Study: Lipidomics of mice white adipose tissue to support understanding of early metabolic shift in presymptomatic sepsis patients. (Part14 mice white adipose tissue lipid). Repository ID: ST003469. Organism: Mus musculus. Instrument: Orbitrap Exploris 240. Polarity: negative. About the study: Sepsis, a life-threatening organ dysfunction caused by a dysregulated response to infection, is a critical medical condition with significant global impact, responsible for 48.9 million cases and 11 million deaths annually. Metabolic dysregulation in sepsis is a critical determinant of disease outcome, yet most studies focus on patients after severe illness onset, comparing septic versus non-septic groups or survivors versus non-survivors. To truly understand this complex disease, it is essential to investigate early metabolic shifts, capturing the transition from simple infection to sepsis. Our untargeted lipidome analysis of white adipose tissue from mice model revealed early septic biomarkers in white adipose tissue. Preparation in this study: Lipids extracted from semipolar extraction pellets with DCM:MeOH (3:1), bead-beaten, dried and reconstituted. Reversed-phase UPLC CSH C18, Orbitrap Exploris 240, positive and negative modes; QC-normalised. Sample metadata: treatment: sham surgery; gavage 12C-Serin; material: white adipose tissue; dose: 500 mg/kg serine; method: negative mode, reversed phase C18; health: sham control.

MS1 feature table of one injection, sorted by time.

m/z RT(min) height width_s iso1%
617.934 1.17 1.1e5 4 43
205.840 1.19 4.5e5 19 -
231.917 1.19 1.3e5 18 -
228.960 1.23 9.5e4 33 -
209.834 1.24 1.7e5 34 -
626.002 1.24 1.2e5 5 55
636.030 1.24 8.9e4 4 57
204.974 1.25 1.5e5 33 -
549.053 1.25 9.8e4 3 41
221.889 1.26 9.6e4 33 -
283.031 1.27 5.1e5 4 -
501.941 1.27 2.8e5 4 28
505.980 1.27 1.8e5 4 32
371.066 1.27 1.2e5 4 -
284.031 1.27 9.8e4 4 -
530.981 1.27 9.3e4 4 54
557.957 1.27 9.0e4 5 48
563.033 1.28 2.3e5 4 41
571.929 1.28 1.4e5 4 38
313.968 1.29 8.9e4 27 -
229.920 1.30 1.8e5 19 -
225.897 1.30 1.8e5 19 -
210.950 1.31 7.1e5 32 -
219.845 1.31 6.8e5 19 -
207.837 1.31 4.7e5 20 -
473.282 1.31 3.4e5 4 31
217.866 1.31 2.6e5 19 -
229.874 1.31 2.1e5 20 -
263.889 1.31 9.4e4 18 -
221.842 1.32 4.3e5 19 -
215.868 1.32 4.2e5 19 -
470.085 1.32 1.9e5 6 26
239.949 1.32 1.6e5 21 -
257.819 1.32 1.5e5 30 -
480.114 1.32 1.2e5 5 -
502.138 1.32 1.1e5 19 44
346.018 1.32 1.1e5 29 -
256.955 1.34 6.0e5 68 -
496.108 1.34 3.8e5 4 26
486.080 1.34 3.4e5 4 18
261.892 1.34 1.5e5 18 -
490.074 1.34 1.1e5 3 -
239.903 1.34 8.7e4 18 -
587.960 1.35 5.4e5 3 47
298.047 1.35 3.9e5 6 -
436.059 1.35 3.3e5 3 32
499.072 1.35 3.2e5 3 45
463.095 1.35 3.0e5 3 -
597.988 1.35 2.9e5 3 41
423.074 1.35 1.1e5 6 31
446.087 1.35 1.1e5 3 -
509.102 1.35 1.1e5 2 -
520.997 1.35 1.0e5 6 -
526.090 1.35 9.7e4 3 -
904.111 1.35 8.8e4 3 78
417.135 1.36 3.4e5 4 23
579.064 1.36 3.0e5 3 45
426.031 1.36 2.6e5 4 25
581.997 1.36 2.4e5 4 42
299.043 1.36 2.3e5 6 18
563.069 1.36 2.2e5 4 45
540.331 1.36 2.1e5 4 37
544.997 1.36 2.0e5 6 37
530.024 1.36 1.9e5 5 35
571.971 1.36 1.7e5 5 57
591.955 1.36 1.6e5 3 34
828.112 1.36 1.1e5 4 74
592.021 1.36 1.0e5 4 -
549.988 1.36 8.7e4 3 -
252.997 1.37 1.0e5 29 -
515.956 1.38 3.7e5 6 34
534.968 1.38 9.0e4 5 -
591.986 1.39 6.7e5 3 41
571.929 1.39 6.2e5 3 40
549.015 1.39 1.4e5 5 53
567.941 1.40 1.2e5 3 -
569.939 1.40 8.8e4 3 -
902.132 1.41 5.2e5 3 71
447.064 1.41 4.3e5 5 36
225.008 1.41 3.5e5 4 -
962.097 1.41 2.0e5 3 -
586.820 1.41 1.3e5 12 -
253.772 1.41 1.2e5 8 -
621.957 1.42 6.7e5 6 -
240.059 1.42 6.1e5 4 -
583.985 1.42 6.0e5 6 39
610.985 1.42 5.2e5 5 35
645.073 1.42 4.3e5 6 54
593.096 1.42 3.1e5 5 -
620.092 1.42 2.3e5 4 -
640.017 1.42 2.2e5 5 39
629.066 1.42 2.2e5 4 -
487.112 1.42 2.1e5 3 -
572.384 1.42 1.9e5 4 -
365.884 1.42 1.8e5 11 -
201.071 1.42 1.4e5 5 -
1010.129 1.42 1.3e5 5 78
544.038 1.42 1.3e5 4 -
533.118 1.42 1.3e5 3 -
698.068 1.42 1.2e5 5 -
656.021 1.44 6.5e5 5 54
621.092 1.44 6.4e5 5 43
203.087 1.44 6.2e5 5 -
604.042 1.44 5.5e5 5 44
224.027 1.44 5.0e5 4 -
241.057 1.44 4.1e5 3 -
974.154 1.44 3.8e5 3 81
497.092 1.44 3.7e5 3 36
225.025 1.44 3.4e5 4 -
549.091 1.44 3.4e5 5 50
203.074 1.44 2.3e5 5 -
612.999 1.44 2.2e5 5 -
464.095 1.44 2.0e5 3 -
614.996 1.44 1.8e5 4 -
641.377 1.44 1.5e5 6 -
703.348 1.44 1.4e5 4 -
1439.274 1.44 1.4e5 3 136
650.045 1.44 1.3e5 3 -
595.096 1.44 9.6e4 7 -
227.491 1.44 9.2e4 7 -
730.086 1.44 9.1e4 6 -
418.894 1.44 9.1e4 12 -
305.917 1.44 9.0e4 15 -
627.067 1.45 5.2e5 5 -
619.016 1.45 4.7e5 5 44
674.025 1.45 4.1e5 5 58
663.997 1.45 4.0e5 5 36
463.096 1.45 3.8e5 5 -
631.986 1.45 2.1e5 5 -
688.039 1.45 1.8e5 5 59
629.988 1.45 1.6e5 6 -
1035.133 1.45 1.4e5 4 -
507.121 1.45 1.2e5 4 -
227.495 1.45 1.0e5 3 -
646.961 1.45 9.9e4 5 -
610.063 1.45 9.7e4 4 -
608.988 1.46 5.3e5 6 56
623.029 1.46 2.5e5 5 -
642.015 1.46 1.3e5 5 -
630.990 1.46 1.2e5 5 -
627.951 1.46 1.2e5 5 -
622.958 1.47 3.1e5 6 -
308.908 1.47 9.3e4 32 -
485.338 1.49 5.8e5 5 25
678.978 1.51 5.2e5 3 31
591.987 1.52 7.4e5 3 43
447.064 1.52 3.3e5 3 41
225.008 1.52 3.1e5 3 -
571.929 1.52 2.7e5 5 40
466.074 1.52 2.6e5 3 18
299.002 1.52 2.1e5 32 -
225.897 1.52 1.9e5 32 -
430.096 1.52 1.6e5 3 -
417.207 1.52 1.6e5 3 -
436.132 1.52 1.6e5 3 -
424.108 1.52 1.1e5 3 -
637.052 1.53 1.9e5 3 65
655.976 1.53 1.7e5 4 58
645.948 1.53 1.1e5 3 -
512.167 1.53 9.6e4 30 -
549.070 1.55 1.1e5 5 -
647.946 1.55 8.9e4 4 -
627.983 1.56 2.0e5 3 50
638.011 1.56 1.1e5 3 -
373.953 1.57 1.1e5 23 -
663.958 1.58 1.9e5 4 46
449.043 1.58 1.3e5 4 35
493.069 1.58 1.1e5 4 36
617.934 1.58 9.2e4 3 -
655.062 1.59 3.7e5 4 54
673.987 1.59 3.2e5 4 42
684.015 1.59 1.5e5 4 50
521.082 1.59 9.2e4 5 49
228.960 1.62 1.0e5 33 -
257.819 1.63 1.4e5 33 -
219.175 1.67 3.2e5 5 16
478.134 1.68 1.8e5 4 33
683.057 1.69 4.0e5 3 45
691.953 1.69 2.7e5 4 51
567.088 1.69 2.5e5 3 49
701.982 1.69 1.7e5 3 54
655.976 1.69 1.2e5 7 61
695.948 1.69 9.4e4 3 36
683.922 1.69 9.1e4 3 44
564.344 1.70 1.1e5 3 39
303.939 1.71 1.2e5 23 -
223.840 1.71 9.5e4 31 -
412.043 1.72 9.8e4 4 -
645.948 1.72 9.6e4 7 46
547.092 1.72 8.8e4 3 49
533.041 1.73 1.9e5 4 37
637.053 1.73 1.5e5 7 55
566.017 1.73 8.9e4 3 32
551.965 1.75 1.0e5 4 52
305.936 1.75 8.7e4 24 -
219.845 1.79 6.9e5 32 -
596.010 1.79 5.2e5 9 50
221.025 1.79 3.2e5 33 -
209.834 1.79 1.8e5 32 -
261.892 1.79 1.5e5 32 -
205.840 1.80 4.8e5 32 -
231.918 1.80 1.3e5 31 -
263.889 1.80 1.1e5 31 -
215.868 1.81 4.1e5 32 -
541.981 1.81 3.3e5 3 38
516.079 1.81 3.0e5 3 43
506.050 1.81 2.9e5 3 39
485.964 1.81 2.6e5 4 25
440.027 1.81 1.9e5 4 38
495.994 1.81 1.8e5 3 -
471.940 1.81 1.7e5 3 40
490.002 1.81 1.4e5 4 34
523.056 1.81 1.2e5 4 47
531.952 1.81 1.2e5 4 45
487.126 1.81 1.1e5 4 24
500.032 1.81 9.8e4 3 -
489.086 1.81 9.1e4 3 -
207.837 1.82 5.4e5 31 -
445.079 1.82 5.2e5 4 31
341.049 1.82 2.8e5 25 17
606.038 1.82 2.4e5 10 50
552.009 1.82 1.9e5 4 46
440.119 1.82 1.4e5 4 26
478.092 1.82 9.5e4 3 -
581.994 1.83 3.9e5 4 42
563.069 1.83 3.3e5 3 36
607.077 1.83 2.8e5 5 52
571.965 1.83 1.3e5 3 39
592.023 1.83 1.3e5 4 49
346.018 1.83 9.6e4 31 -
221.842 1.85 4.7e5 33 -
626.002 1.85 3.6e5 5 46
636.031 1.86 2.1e5 5 47
255.822 1.86 1.5e5 31 -
655.060 1.86 9.0e4 5 59
229.920 1.87 1.9e5 31 -
651.108 1.87 1.4e5 3 60
448.087 1.88 4.6e5 3 30
299.026 1.88 4.3e5 3 19
447.063 1.88 3.9e5 3 41
442.052 1.88 3.3e5 4 28
406.145 1.88 2.5e5 3 29
357.014 1.88 1.6e5 3 36
377.142 1.88 1.6e5 3 -
498.070 1.88 1.4e5 3 25
449.043 1.88 1.2e5 3 -
396.116 1.88 1.0e5 3 -
462.139 1.88 1.0e5 3 -
378.150 1.88 9.0e4 3 -
468.145 1.88 8.9e4 3 -
521.082 1.88 8.7e4 3 -
219.892 1.89 1.7e5 14 -
666.006 1.89 1.6e5 5 47
221.889 1.89 1.5e5 9 -
439.192 1.89 1.4e5 3 24
489.174 1.89 1.3e5 4 39
458.116 1.89 1.1e5 3 -
277.217 1.89 9.1e4 4 -
568.362 1.93 1.9e5 7 34
313.968 1.95 9.4e4 30 -
303.939 1.97 1.4e5 5 -
596.010 1.98 5.9e5 6 51
637.052 1.98 2.9e5 4 -
655.976 1.98 2.9e5 3 56
232.764 1.98 2.5e5 47 -
645.948 1.98 1.8e5 2 -
647.945 1.98 1.6e5 3 -
577.085 1.99 6.6e5 6 44
585.981 1.99 3.6e5 4 35
371.066 2.00 3.0e5 5 -
700.971 2.00 2.4e5 5 -
203.074 2.01 3.6e5 5 -
299.026 2.01 2.3e5 6 -
732.038 2.01 2.1e5 6 -
310.870 2.01 1.6e5 5 -
1185.169 2.01 1.4e5 4 -
739.016 2.01 1.4e5 7 -
683.005 2.02 6.7e5 6 49
721.012 2.02 6.4e5 6 -
658.004 2.02 6.0e5 6 50
695.109 2.02 5.3e5 5 56
719.091 2.02 5.1e5 5 49
1122.193 2.02 4.2e5 3 80
607.137 2.02 4.1e5 5 52
623.108 2.02 4.0e5 5 51
562.132 2.02 3.3e5 4 -
201.071 2.02 3.2e5 5 -
635.059 2.02 2.1e5 4 -
740.014 2.02 2.0e5 7 -
714.035 2.02 1.9e5 7 -
227.493 2.02 1.7e5 5 -
615.119 2.02 1.6e5 3 -
617.117 2.02 1.3e5 3 -
666.119 2.02 1.1e5 7 -
560.134 2.02 1.1e5 3 -
716.035 2.02 9.2e4 8 -
668.033 2.03 8.0e5 7 48
225.025 2.03 7.8e5 4 -
561.131 2.03 4.5e5 4 -
678.061 2.03 4.5e5 7 42
701.085 2.03 3.9e5 6 71
693.034 2.03 3.8e5 7 51
667.116 2.03 3.3e5 5 56
701.968 2.03 2.2e5 5 -
1158.168 2.03 2.1e5 5 89
704.004 2.03 2.0e5 8 61
255.770 2.03 1.9e5 7 -
1126.106 2.03 1.6e5 3 -
257.768 2.03 1.3e5 6 -
666.060 2.03 1.1e5 5 -
253.773 2.03 9.8e4 8 -
722.009 2.05 6.5e5 6 50
730.040 2.05 5.8e5 5 56
748.045 2.05 3.7e5 7 48
738.016 2.05 3.1e5 7 -
687.015 2.05 2.1e5 5 -
694.110 2.05 1.8e5 6 -
230.766 2.05 1.8e5 47 -
689.015 2.05 1.4e5 7 -
693.135 2.05 1.3e5 5 -
327.233 2.06 3.9e5 4 -
762.057 2.06 1.8e5 7 64
772.085 2.06 1.1e5 7 -
743.134 2.06 1.1e5 7 -
891.368 2.07 1.3e5 2 -
464.163 2.08 7.0e5 3 28
474.192 2.08 5.7e5 3 28
852.231 2.08 3.2e5 3 39
523.062 2.08 3.1e5 4 -
697.048 2.08 2.3e5 7 -
889.370 2.08 2.0e5 3 -
833.307 2.08 1.8e5 2 65
352.853 2.08 1.8e5 2 -
862.260 2.08 1.6e5 3 82
417.243 2.08 1.3e5 3 -
776.926 2.08 1.1e5 3 -
525.060 2.08 9.3e4 3 -
445.239 2.09 2.7e5 3 -
712.029 2.09 1.7e5 4 -
727.105 2.09 1.1e5 4 -
390.040 2.09 1.1e5 4 -
356.129 2.09 1.0e5 3 -
702.001 2.10 1.3e5 5 55
388.043 2.11 1.3e5 4 -
252.997 2.11 9.0e4 5 -
219.845 2.12 6.4e5 6 -
207.837 2.12 4.0e5 5 -
596.009 2.12 2.7e5 4 42
577.084 2.12 2.5e5 4 48
210.950 2.13 5.8e5 7 -
205.840 2.13 4.1e5 5 -
221.842 2.13 4.0e5 6 -
215.868 2.13 3.3e5 7 -
341.049 2.13 2.4e5 5 -
217.866 2.13 2.1e5 7 -
229.921 2.13 1.6e5 5 -
585.981 2.13 1.5e5 3 41
209.834 2.13 1.4e5 5 -
255.822 2.13 1.4e5 6 -
261.892 2.13 1.3e5 6 -
257.819 2.13 1.3e5 5 -
204.974 2.13 1.2e5 4 -
231.917 2.13 1.1e5 6 -
263.889 2.13 9.2e4 5 -
313.968 2.13 8.9e4 5 -
256.955 2.14 5.4e5 7 -
299.002 2.14 1.8e5 7 -
502.137 2.14 1.3e5 6 23
606.038 2.14 1.3e5 4 47
494.105 2.15 7.9e5 3 24
493.242 2.15 3.0e5 7 25
225.897 2.15 2.0e5 9 -
517.241 2.15 1.8e5 2 -
513.117 2.15 1.6e5 4 -
488.116 2.15 1.6e5 2 -
489.246 2.15 1.5e5 4 -
515.114 2.15 1.2e5 2 -
346.018 2.15 1.1e5 7 -
512.166 2.15 9.9e4 7 24
595.101 2.17 4.7e5 4 58
452.139 2.17 3.3e5 3 29
671.099 2.17 2.9e5 3 -
495.221 2.17 2.7e5 8 -
672.100 2.17 2.2e5 3 -
523.061 2.17 2.2e5 4 45
477.141 2.17 2.2e5 3 -
207.976 2.17 1.6e5 21 -
673.098 2.17 1.6e5 4 32
479.138 2.17 8.9e4 3 -
208.977 2.17 8.8e4 5 -
371.066 2.18 6.8e5 8 32
417.244 2.18 5.7e5 6 26
456.862 2.18 1.3e5 7 -
377.273 2.18 8.7e4 9 -
365.246 2.19 2.6e5 3 -
740.124 2.19 1.7e5 5 -
802.094 2.19 1.5e5 5 31
688.110 2.19 1.3e5 7 -
575.197 2.19 1.3e5 5 -
586.819 2.19 1.0e5 12 -
